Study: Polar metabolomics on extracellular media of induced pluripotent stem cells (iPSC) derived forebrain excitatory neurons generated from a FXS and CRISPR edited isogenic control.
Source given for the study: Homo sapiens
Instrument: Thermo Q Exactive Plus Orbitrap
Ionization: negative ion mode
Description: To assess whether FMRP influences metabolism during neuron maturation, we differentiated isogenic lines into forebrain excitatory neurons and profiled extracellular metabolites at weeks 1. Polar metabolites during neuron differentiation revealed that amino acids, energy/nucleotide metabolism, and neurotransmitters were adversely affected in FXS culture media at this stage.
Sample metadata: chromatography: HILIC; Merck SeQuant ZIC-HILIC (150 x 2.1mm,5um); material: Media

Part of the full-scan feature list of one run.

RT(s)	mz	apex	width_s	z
394	76.969	6.9e5	50	-
395	106.040	7.9e6	30	-
395	132.056	2.2e6	7	1
395	145.051	1.8e6	13	-
395	83.024	1.3e6	60	-
395	131.035	1.2e6	50	-
395	91.029	1.0e6	9	1
395	118.040	8.1e5	64	-
395	130.040	7.8e5	7	1
395	93.033	5.1e5	14	-
395	150.066	4.9e5	77	-
395	121.040	3.5e5	47	-
397	109.040	2.0e6	64	-
397	122.035	7.8e5	16	-
397	108.019	4.3e5	44	-
398	116.071	1.1e8	16	1
398	117.074	6.0e6	16	1
398	156.066	8.7e5	16	1
399	276.109	2.7e6	14	1
399	339.105	3.6e5	14	-
400	132.056	1.7e6	9	-
401	91.029	8.5e5	20	-
401	116.066	7.7e5	14	-
403	116.067	6.1e5	7	-
404	94.979	2.7e6	53	-
404	122.975	1.1e6	13	-
404	106.980	6.4e5	52	-
405	172.061	4.2e6	16	1
405	107.035	3.2e6	6	-
405	115.058	1.9e6	6	-
405	128.071	7.5e5	23	1
405	130.040	5.9e5	6	-
407	306.120	2.3e6	16	1
407	340.104	1.3e6	16	1
408	114.050	4.4e5	10	-
410	301.077	5.1e5	9	1
410	80.964	4.9e5	27	-
410	115.052	4.3e5	7	-
411	107.035	2.7e6	6	-
411	114.051	9.3e5	7	-
411	237.124	8.6e5	39	-
411	134.046	5.8e5	16	-
413	106.980	4.7e5	14	-
414	114.055	1.3e8	14	1
414	132.056	1.5e6	6	-
414	82.028	7.3e5	13	-
414	121.051	7.0e5	54	-
414	130.040	5.9e5	16	-
414	112.039	4.7e5	26	-
414	419.155	3.7e5	12	1
415	93.033	5.6e5	13	-
417	180.066	8.1e6	17	1
417	114.051	9.9e5	10	-
417	114.058	7.9e5	14	-
420	216.099	8.9e7	20	1
420	154.098	1.3e6	17	1
421	217.096	1.0e6	20	-
421	172.108	6.9e5	17	-
421	455.188	1.9e6	22	-
422	198.088	1.9e6	21	1
422	433.206	1.8e6	16	1
422	93.033	5.2e5	7	-
423	454.198	5.1e5	3	-
423	468.129	4.6e5	6	-
424	106.040	4.7e6	16	-
424	456.191	3.6e5	22	1
428	107.035	2.8e6	30	-
428	122.035	4.6e5	10	-
432	238.081	5.1e5	30	-
432	342.120	4.2e5	13	1
435	93.033	5.1e5	36	-
437	135.029	2.5e6	13	1
450	80.915	7.9e5	16	-
451	78.918	6.8e5	16	-
451	134.046	4.8e5	39	-
451	191.056	3.8e5	12	-
454	208.934	1.7e6	19	-
454	145.051	1.2e6	33	-
454	83.024	8.6e5	40	-
454	120.056	5.0e5	34	-
454	136.051	5.0e5	25	-
454	204.089	3.5e5	204	-
455	210.931	7.2e5	19	-
455	414.129	4.8e5	10	-
456	378.152	1.7e7	10	1
456	340.104	6.8e5	10	1
456	296.114	4.3e5	9	1
457	292.104	1.6e7	9	1
457	162.842	1.4e6	14	-
457	164.839	1.3e6	14	-
457	165.836	1.3e6	20	-
457	166.834	5.6e5	14	-
457	230.103	4.1e5	11	1
457	172.957	3.5e5	17	-
457	286.912	8.9e5	14	-
457	288.909	4.0e5	14	-
460	130.888	2.4e6	10	1
460	128.891	2.2e6	10	1
460	167.833	4.5e5	19	-
461	92.927	1.7e6	13	-
